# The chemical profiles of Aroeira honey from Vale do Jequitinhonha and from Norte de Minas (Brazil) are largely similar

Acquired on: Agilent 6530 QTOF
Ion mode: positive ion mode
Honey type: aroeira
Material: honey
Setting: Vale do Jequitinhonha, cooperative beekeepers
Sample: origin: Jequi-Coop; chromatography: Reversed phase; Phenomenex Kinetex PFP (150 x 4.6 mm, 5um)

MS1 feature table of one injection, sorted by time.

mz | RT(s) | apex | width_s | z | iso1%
439.162 | 694 | 1.3e3 | 3 | - | -
481.110 | 694 | 1.2e3 | 4 | - | -
441.302 | 694 | 1.2e3 | 3 | - | -
603.270 | 694 | 5.4e3 | 3 | - | -
249.042 | 694 | 4.0e3 | 7 | - | -
257.135 | 694 | 3.1e3 | 11 | - | -
153.092 | 694 | 2.9e3 | 5 | - | -
459.130 | 694 | 2.4e3 | 4 | - | -
336.119 | 694 | 2.3e3 | 5 | - | -
389.112 | 694 | 2.0e3 | 6 | - | -
453.114 | 694 | 2.0e3 | 4 | - | -
172.077 | 694 | 1.9e3 | 6 | - | -
213.081 | 694 | 1.8e3 | 6 | - | -
610.264 | 694 | 1.8e3 | 3 | - | -
308.090 | 694 | 1.7e3 | 16 | - | -
254.101 | 694 | 1.4e3 | 9 | - | -
477.165 | 694 | 1.4e3 | 3 | - | -
647.229 | 694 | 1.3e3 | 3 | - | -
641.219 | 694 | 1.3e3 | 2 | - | -
437.192 | 694 | 1.3e3 | 3 | - | -
280.137 | 694 | 1.3e3 | 5 | - | -
281.134 | 694 | 1.1e3 | 4 | - | -
475.099 | 694 | 1.1e3 | 3 | - | -
625.249 | 695 | 4.4e3 | 4 | 1 | 33
255.058 | 695 | 4.4e3 | 3 | - | -
185.117 | 695 | 3.0e3 | 7 | - | -
212.092 | 695 | 3.0e3 | 5 | - | -
157.123 | 695 | 2.7e3 | 5 | - | -
407.124 | 695 | 2.7e3 | 6 | - | -
609.262 | 695 | 2.6e3 | 3 | - | -
225.149 | 695 | 2.0e3 | 5 | - | -
325.038 | 695 | 1.9e3 | 6 | - | -
252.107 | 695 | 1.8e3 | 7 | - | -
513.143 | 695 | 1.5e3 | 2 | - | -
279.089 | 695 | 1.5e3 | 6 | - | -
253.141 | 695 | 1.5e3 | 5 | - | -
505.215 | 695 | 1.5e3 | 5 | - | -
465.151 | 695 | 1.3e3 | 4 | - | -
395.200 | 695 | 1.3e3 | 4 | - | -
433.139 | 695 | 1.3e3 | 4 | - | -
198.128 | 695 | 1.2e3 | 11 | - | -
194.075 | 695 | 1.2e3 | 6 | - | -
111.088 | 695 | 1.1e3 | 7 | - | -
441.169 | 695 | 1.1e3 | 7 | - | -
193.072 | 695 | 3.9e3 | 6 | - | -
333.156 | 695 | 3.6e3 | 6 | - | -
361.119 | 695 | 1.8e3 | 4 | - | -
207.138 | 695 | 1.6e3 | 7 | - | -
441.296 | 695 | 1.3e3 | 12 | - | -
505.207 | 695 | 1.3e3 | 6 | - | -
339.137 | 695 | 1.2e3 | 12 | - | -
411.167 | 695 | 1.2e3 | 4 | - | -
259.121 | 695 | 1.1e3 | 10 | - | -
241.121 | 696 | 3.1e3 | 5 | - | -
241.944 | 696 | 2.2e3 | 39 | - | -
478.171 | 696 | 2.2e3 | 5 | 1 | 45
330.125 | 696 | 1.9e3 | 4 | - | -
384.199 | 696 | 1.7e3 | 10 | - | -
201.122 | 696 | 1.4e3 | 5 | - | -
281.099 | 696 | 1.4e3 | 10 | - | -
321.124 | 696 | 1.3e3 | 10 | - | -
489.236 | 696 | 1.1e3 | 6 | - | -
381.145 | 697 | 2.2e3 | 21 | - | -
369.060 | 697 | 1.5e3 | 7 | - | -
229.142 | 697 | 2.9e3 | 5 | - | -
641.337 | 697 | 2.2e3 | 4 | - | -
109.065 | 697 | 1.5e3 | 5 | - | -
165.056 | 697 | 1.4e3 | 26 | - | -
105.034 | 697 | 1.4e3 | 4 | - | -
277.104 | 697 | 1.3e3 | 6 | - | -
285.114 | 697 | 1.3e3 | 2 | - | -
460.158 | 697 | 1.2e3 | 4 | - | -
116.931 | 697 | 1.2e3 | 9 | - | -
456.187 | 697 | 1.1e3 | 10 | - | -
152.017 | 698 | 1.2e3 | 4 | - | -
503.184 | 698 | 1.1e3 | 5 | - | -
118.087 | 698 | 2.8e3 | 29 | - | -
149.058 | 698 | 2.7e3 | 15 | - | -
190.087 | 698 | 2.5e3 | 4 | - | -
528.223 | 698 | 1.7e3 | 4 | - | -
277.098 | 698 | 1.4e3 | 5 | - | -
322.105 | 698 | 1.3e3 | 3 | - | -
319.115 | 698 | 1.1e3 | 6 | - | -
297.111 | 699 | 1.6e3 | 5 | - | -
137.096 | 699 | 1.5e3 | 16 | - | -
151.112 | 699 | 1.3e3 | 6 | - | -
110.976 | 699 | 2.4e3 | 39 | - | -
269.097 | 699 | 1.8e3 | 5 | - | -
198.129 | 699 | 1.5e3 | 5 | - | -
273.170 | 699 | 1.5e3 | 12 | - | -
261.133 | 699 | 1.2e3 | 6 | - | -
223.131 | 700 | 4.3e3 | 6 | - | -
331.114 | 700 | 1.2e3 | 4 | - | -
537.253 | 700 | 2.5e3 | 5 | 1 | 39
337.121 | 700 | 2.5e3 | 7 | - | -
217.082 | 700 | 1.7e3 | 4 | - | -
133.102 | 700 | 1.7e3 | 8 | - | -
412.177 | 700 | 1.5e3 | 6 | - | -
111.083 | 700 | 1.2e3 | 4 | - | -
337.118 | 701 | 3.8e3 | 4 | - | -
227.126 | 701 | 3.6e3 | 8 | - | -
261.105 | 701 | 3.1e3 | 5 | 1 | 25
191.106 | 701 | 2.8e3 | 6 | - | -
281.134 | 701 | 1.2e3 | 10 | - | -
245.080 | 701 | 1.1e3 | 4 | - | -
127.073 | 701 | 1.1e3 | 9 | - | -
154.124 | 701 | 1.1e3 | 5 | - | -
195.092 | 701 | 2.2e3 | 6 | - | -
237.105 | 701 | 1.8e3 | 6 | - | -
313.153 | 701 | 1.6e3 | 4 | - | -
181.056 | 701 | 1.2e3 | 7 | - | -
352.098 | 702 | 1.3e3 | 5 | - | -
311.103 | 702 | 1.1e3 | 4 | - | -
243.122 | 702 | 2.0e3 | 5 | - | -
365.109 | 702 | 1.8e3 | 14 | - | -
240.138 | 702 | 1.3e3 | 6 | - | -
281.097 | 702 | 1.1e3 | 6 | - | -
373.184 | 703 | 5.4e3 | 5 | 1 | 26
130.160 | 703 | 3.6e3 | 39 | - | -
450.215 | 703 | 2.1e3 | 4 | - | -
353.098 | 703 | 1.9e3 | 5 | - | -
286.144 | 703 | 1.6e3 | 5 | - | -
374.183 | 703 | 1.5e3 | 5 | - | -
369.066 | 703 | 1.3e3 | 5 | - | -
213.081 | 703 | 1.3e3 | 6 | - | -
432.192 | 703 | 1.3e3 | 6 | - | -
109.078 | 703 | 1.1e3 | 2 | - | -
406.219 | 703 | 3.7e3 | 4 | 2 | 46
353.102 | 703 | 2.2e3 | 5 | - | -
450.210 | 703 | 1.6e3 | 5 | - | -
170.996 | 703 | 1.4e3 | 21 | - | -
389.152 | 703 | 1.2e3 | 2 | - | -
105.034 | 703 | 1.2e3 | 5 | - | -
446.174 | 703 | 1.1e3 | 6 | - | -
287.147 | 703 | 1.1e3 | 12 | - | -
148.112 | 704 | 3.5e3 | 39 | - | -
241.124 | 704 | 2.0e3 | 5 | - | -
383.126 | 704 | 1.6e3 | 6 | - | -
323.093 | 704 | 1.4e3 | 5 | - | -
114.093 | 704 | 1.2e3 | 27 | - | -
188.072 | 704 | 1.2e3 | 5 | - | -
410.153 | 704 | 3.4e3 | 5 | 1 | 41
144.080 | 704 | 1.6e3 | 7 | - | -
104.108 | 704 | 1.1e3 | 7 | - | -
130.066 | 705 | 4.3e3 | 5 | - | -
118.918 | 705 | 1.8e3 | 11 | - | -
331.173 | 705 | 1.7e3 | 14 | - | -
348.086 | 705 | 1.5e3 | 9 | - | -
163.074 | 705 | 1.1e3 | 7 | - | -
243.155 | 705 | 1.6e3 | 6 | - | -
243.035 | 705 | 1.4e3 | 10 | - | -
223.094 | 705 | 1.2e3 | 5 | - | -
351.140 | 705 | 1.2e3 | 8 | - | -
315.155 | 706 | 2.3e3 | 13 | - | -
142.123 | 706 | 1.7e3 | 9 | - | -
307.115 | 706 | 1.7e3 | 4 | - | -
136.076 | 706 | 1.5e3 | 6 | - | -
136.112 | 706 | 1.4e3 | 21 | - | -
456.182 | 706 | 1.2e3 | 5 | - | -
344.151 | 706 | 4.0e3 | 5 | - | -
158.060 | 706 | 2.1e3 | 10 | - | -
193.074 | 706 | 1.4e3 | 6 | - | -
292.199 | 706 | 1.1e3 | 6 | - | -
393.117 | 707 | 4.8e3 | 5 | - | -
144.175 | 707 | 2.2e3 | 5 | - | -
133.928 | 707 | 1.8e3 | 24 | - | -
323.141 | 707 | 1.6e3 | 5 | - | -
453.176 | 707 | 1.6e3 | 5 | - | -
298.144 | 707 | 1.4e3 | 4 | - | -
396.134 | 707 | 1.2e3 | 5 | - | -
319.107 | 707 | 1.1e3 | 3 | - | -
458.150 | 707 | 1.1e3 | 3 | - | -
233.074 | 707 | 2.8e3 | 6 | - | -
194.976 | 707 | 2.4e3 | 5 | - | -
198.127 | 707 | 1.5e3 | 16 | - | -
281.042 | 707 | 1.5e3 | 5 | - | -
249.106 | 707 | 1.4e3 | 3 | - | -
354.172 | 707 | 1.3e3 | 6 | - | -
236.060 | 707 | 1.3e3 | 5 | - | -
123.045 | 707 | 1.3e3 | 8 | - | -
312.129 | 707 | 1.2e3 | 8 | - | -
358.018 | 707 | 1.1e3 | 3 | - | -
469.155 | 708 | 4.3e3 | 4 | 1 | 26
232.029 | 708 | 4.3e3 | 4 | - | -
379.108 | 708 | 4.3e3 | 5 | - | -
175.024 | 708 | 4.0e3 | 5 | - | -
107.050 | 708 | 3.8e3 | 5 | - | -
249.041 | 708 | 3.1e3 | 6 | - | -
221.031 | 708 | 2.8e3 | 4 | - | -
211.089 | 708 | 2.8e3 | 7 | - | -
371.065 | 708 | 2.5e3 | 5 | - | -
288.978 | 708 | 2.4e3 | 5 | - | -
218.050 | 708 | 2.3e3 | 4 | - | -
402.088 | 708 | 2.0e3 | 4 | - | -
367.132 | 708 | 1.3e3 | 8 | - | -
361.142 | 708 | 1.3e3 | 4 | - | -
123.115 | 708 | 1.3e3 | 11 | - | -
165.092 | 708 | 1.2e3 | 9 | - | -
427.003 | 708 | 1.1e3 | 3 | - | -
217.054 | 708 | 4.2e3 | 4 | - | -
368.100 | 708 | 4.1e3 | 3 | - | -
363.122 | 708 | 3.8e3 | 5 | 1 | 35
249.044 | 708 | 3.5e3 | 6 | - | -
479.120 | 708 | 3.2e3 | 3 | 1 | 47
359.022 | 708 | 3.0e3 | 3 | - | -
288.981 | 708 | 2.8e3 | 6 | - | -
194.995 | 708 | 2.7e3 | 4 | - | -
365.032 | 708 | 2.7e3 | 4 | - | -
389.207 | 708 | 2.4e3 | 3 | - | -
384.077 | 708 | 2.4e3 | 4 | - | -
248.961 | 708 | 1.9e3 | 4 | - | -
305.068 | 708 | 1.8e3 | 4 | - | -
369.099 | 708 | 1.8e3 | 7 | - | -
347.040 | 708 | 1.7e3 | 3 | - | -
223.023 | 708 | 1.7e3 | 4 | - | -
306.101 | 708 | 1.4e3 | 4 | - | -
108.057 | 708 | 1.4e3 | 8 | - | -
209.011 | 708 | 1.4e3 | 3 | - | -
361.219 | 708 | 1.2e3 | 11 | - | -
255.059 | 708 | 1.1e3 | 6 | - | -
167.071 | 708 | 1.1e3 | 4 | - | -
247.011 | 708 | 1.1e3 | 7 | - | -
291.197 | 709 | 3.5e3 | 8 | - | -
237.111 | 709 | 3.3e3 | 6 | - | -
211.085 | 709 | 3.3e3 | 9 | - | -
105.045 | 709 | 1.9e3 | 9 | - | -
251.125 | 709 | 1.8e3 | 9 | - | -
325.124 | 709 | 1.8e3 | 5 | - | -
386.112 | 709 | 1.6e3 | 3 | - | -
385.115 | 709 | 1.5e3 | 4 | - | -
435.136 | 709 | 1.3e3 | 3 | - | -
362.102 | 709 | 1.3e3 | 3 | - | -
147.983 | 709 | 1.3e3 | 5 | - | -
228.062 | 709 | 1.2e3 | 8 | - | -
415.163 | 709 | 1.2e3 | 7 | - | -
269.066 | 709 | 1.1e3 | 5 | - | -
289.102 | 709 | 3.5e3 | 5 | - | -
262.239 | 709 | 3.4e3 | 4 | - | -
163.114 | 709 | 2.8e3 | 6 | - | -
153.129 | 709 | 2.2e3 | 4 | - | -
244.942 | 709 | 1.8e3 | 34 | - | -
253.101 | 709 | 1.7e3 | 5 | - | -
363.174 | 709 | 1.3e3 | 3 | - | -
281.137 | 709 | 1.2e3 | 12 | - | -
235.092 | 709 | 1.1e3 | 12 | - | -
369.152 | 710 | 4.6e3 | 4 | 1 | 34
209.117 | 710 | 4.1e3 | 5 | 1 | 25
181.123 | 710 | 3.1e3 | 4 | - | -
111.045 | 710 | 2.9e3 | 5 | - | -
253.105 | 710 | 1.8e3 | 5 | - | -
451.186 | 710 | 1.7e3 | 6 | - | -
198.150 | 710 | 1.6e3 | 5 | - | -
251.025 | 710 | 1.5e3 | 3 | - | -
149.095 | 710 | 1.4e3 | 7 | - | -
316.155 | 710 | 1.1e3 | 8 | - | -
261.045 | 710 | 1.1e3 | 8 | - | -
316.119 | 710 | 4.9e3 | 5 | - | -
191.106 | 710 | 4.2e3 | 3 | - | -
246.207 | 710 | 3.8e3 | 5 | - | -
317.120 | 710 | 1.9e3 | 11 | - | -
301.192 | 710 | 1.9e3 | 4 | - | -
270.114 | 710 | 1.6e3 | 4 | - | -
210.149 | 710 | 1.5e3 | 3 | - | -
425.175 | 710 | 1.1e3 | 4 | - | -
299.093 | 711 | 2.0e3 | 5 | - | -
129.102 | 711 | 1.8e3 | 29 | - | -
179.108 | 711 | 1.4e3 | 8 | - | -
243.122 | 711 | 1.2e3 | 4 | - | -
454.202 | 711 | 1.2e3 | 5 | - | -
353.152 | 711 | 3.8e3 | 4 | - | -
428.233 | 711 | 3.0e3 | 5 | 2 | 51
264.103 | 711 | 2.4e3 | 6 | - | -
243.156 | 711 | 2.1e3 | 5 | - | -
154.063 | 711 | 1.9e3 | 4 | - | -
270.149 | 711 | 1.9e3 | 4 | - | -
265.023 | 711 | 1.7e3 | 9 | - | -
382.151 | 711 | 1.1e3 | 14 | - | -
265.103 | 711 | 1.1e3 | 7 | - | -
151.076 | 712 | 1.9e3 | 11 | - | -
118.920 | 712 | 1.9e3 | 5 | - | -
297.030 | 712 | 1.3e3 | 4 | - | -
188.072 | 712 | 1.2e3 | 4 | - | -
351.134 | 712 | 1.1e3 | 5 | - | -
150.125 | 712 | 1.1e3 | 5 | - | -
242.945 | 712 | 5.0e3 | 44 | - | -
275.120 | 712 | 3.4e3 | 5 | - | -
412.176 | 712 | 3.4e3 | 4 | 1 | 41
271.116 | 712 | 1.6e3 | 7 | - | -
169.086 | 712 | 1.1e3 | 5 | - | -
121.065 | 713 | 2.9e3 | 6 | - | -
195.067 | 713 | 2.0e3 | 4 | - | -
257.106 | 713 | 1.8e3 | 4 | - | -
263.122 | 713 | 1.6e3 | 5 | - | -
943.994 | 713 | 1.3e3 | 16 | - | -
429.239 | 713 | 1.2e3 | 3 | - | -
109.029 | 713 | 1.2e3 | 16 | - | -
207.103 | 713 | 1.1e3 | 4 | - | -
108.080 | 713 | 2.7e3 | 15 | - | -
369.062 | 713 | 1.8e3 | 17 | - | -
255.121 | 713 | 1.3e3 | 12 | - | -
213.150 | 714 | 3.8e3 | 7 | 1 | 22
365.113 | 714 | 3.4e3 | 15 | - | -
445.797 | 714 | 2.5e3 | 35 | - | -
581.278 | 714 | 2.2e3 | 5 | - | -
228.102 | 714 | 2.2e3 | 4 | - | -
405.107 | 714 | 1.8e3 | 5 | - | -
227.081 | 714 | 1.5e3 | 3 | - | -
210.090 | 714 | 1.1e3 | 4 | - | -
351.096 | 714 | 5.2e3 | 39 | - | -
253.141 | 714 | 4.5e3 | 7 | 1 | 27
304.136 | 714 | 1.3e3 | 4 | - | -
170.998 | 714 | 1.2e3 | 13 | - | -
167.062 | 714 | 1.1e3 | 4 | - | -
523.197 | 714 | 1.1e3 | 4 | - | -
223.093 | 715 | 1.3e3 | 5 | - | -
348.126 | 715 | 2.4e3 | 15 | - | -
245.078 | 715 | 1.7e3 | 17 | - | -
303.145 | 715 | 1.6e3 | 12 | - | -
139.007 | 715 | 1.4e3 | 14 | - | -
293.130 | 716 | 5.1e3 | 6 | 1 | 27
150.027 | 716 | 4.4e3 | 23 | - | -
337.119 | 716 | 2.3e3 | 5 | - | -
111.089 | 716 | 1.6e3 | 12 | - | -
158.061 | 716 | 1.5e3 | 9 | - | -
369.147 | 716 | 1.4e3 | 4 | - | -
279.065 | 716 | 1.4e3 | 9 | - | -
239.059 | 716 | 1.3e3 | 4 | - | -
193.158 | 716 | 1.1e3 | 10 | - | -
158.155 | 716 | 3.6e3 | 17 | - | -
201.124 | 716 | 2.0e3 | 22 | - | -
269.133 | 716 | 1.2e3 | 6 | - | -
381.083 | 716 | 1.2e3 | 7 | - | -
353.107 | 716 | 1.1e3 | 4 | - | -
249.111 | 717 | 3.3e3 | 5 | - | -
405.246 | 717 | 3.1e3 | 11 | - | -
441.174 | 717 | 2.1e3 | 7 | - | -
331.113 | 717 | 1.9e3 | 4 | - | -
525.263 | 717 | 1.9e3 | 4 | - | -
181.087 | 717 | 1.5e3 | 4 | - | -
397.182 | 717 | 1.5e3 | 5 | - | -
310.128 | 717 | 1.4e3 | 5 | - | -
261.043 | 717 | 1.2e3 | 4 | - | -
133.085 | 717 | 1.2e3 | 4 | - | -
163.075 | 718 | 2.6e3 | 3 | - | -
396.181 | 718 | 2.4e3 | 6 | - | -
297.241 | 718 | 2.3e3 | 24 | - | -
247.133 | 718 | 1.4e3 | 6 | - | -
267.155 | 718 | 1.1e3 | 3 | - | -
316.154 | 718 | 2.4e3 | 5 | - | -
209.082 | 718 | 1.7e3 | 4 | - | -
120.082 | 718 | 1.6e3 | 10 | - | -
331.107 | 718 | 1.6e3 | 5 | - | -
427.142 | 718 | 1.5e3 | 18 | - | -
339.139 | 718 | 1.3e3 | 6 | - | -
289.128 | 718 | 1.3e3 | 7 | - | -
121.030 | 719 | 4.4e3 | 7 | - | -
220.113 | 719 | 4.2e3 | 4 | - | -
297.111 | 719 | 3.7e3 | 5 | 1 | 25
176.987 | 719 | 3.4e3 | 4 | - | -
455.182 | 719 | 2.4e3 | 7 | 1 | 39
130.066 | 719 | 2.3e3 | 7 | - | -
159.084 | 719 | 1.9e3 | 15 | - | -
105.070 | 719 | 1.8e3 | 16 | - | -
261.133 | 719 | 1.5e3 | 8 | - | -
348.088 | 719 | 1.5e3 | 7 | - | -
251.159 | 719 | 1.3e3 | 6 | - | -
401.164 | 719 | 1.3e3 | 4 | - | -
105.034 | 719 | 1.2e3 | 4 | - | -
167.035 | 719 | 1.2e3 | 23 | - | -
307.111 | 719 | 1.2e3 | 6 | - | -
257.118 | 719 | 2.5e3 | 6 | - | -
397.141 | 719 | 2.3e3 | 5 | - | -
287.148 | 719 | 1.6e3 | 7 | - | -
339.134 | 719 | 1.1e3 | 10 | - | -
118.918 | 720 | 2.0e3 | 7 | - | -
241.091 | 720 | 1.7e3 | 7 | - | -
476.214 | 720 | 1.6e3 | 4 | - | -
221.116 | 720 | 1.4e3 | 7 | - | -
331.112 | 720 | 1.4e3 | 6 | - | -
477.823 | 720 | 1.3e3 | 39 | - | -
383.157 | 720 | 1.2e3 | 6 | - | -
150.092 | 720 | 1.2e3 | 4 | - | -
450.166 | 720 | 1.1e3 | 4 | - | -
291.118 | 720 | 1.1e3 | 6 | - | -
313.127 | 720 | 4.2e3 | 6 | - | -
428.163 | 720 | 2.2e3 | 6 | - | -
273.168 | 720 | 2.2e3 | 6 | - | -
352.098 | 720 | 1.7e3 | 15 | - | -
369.148 | 720 | 1.3e3 | 4 | - | -
123.117 | 720 | 1.3e3 | 22 | - | -
143.064 | 720 | 1.2e3 | 9 | - | -
341.270 | 720 | 1.2e3 | 12 | - | -
273.101 | 720 | 1.1e3 | 4 | - | -
450.245 | 721 | 3.3e3 | 5 | - | -
223.132 | 721 | 1.5e3 | 9 | - | -
365.116 | 721 | 1.4e3 | 4 | - | -
245.105 | 721 | 1.4e3 | 7 | - | -
299.117 | 721 | 1.4e3 | 8 | - | -
198.147 | 721 | 1.1e3 | 4 | - | -
179.143 | 721 | 1.1e3 | 11 | - | -
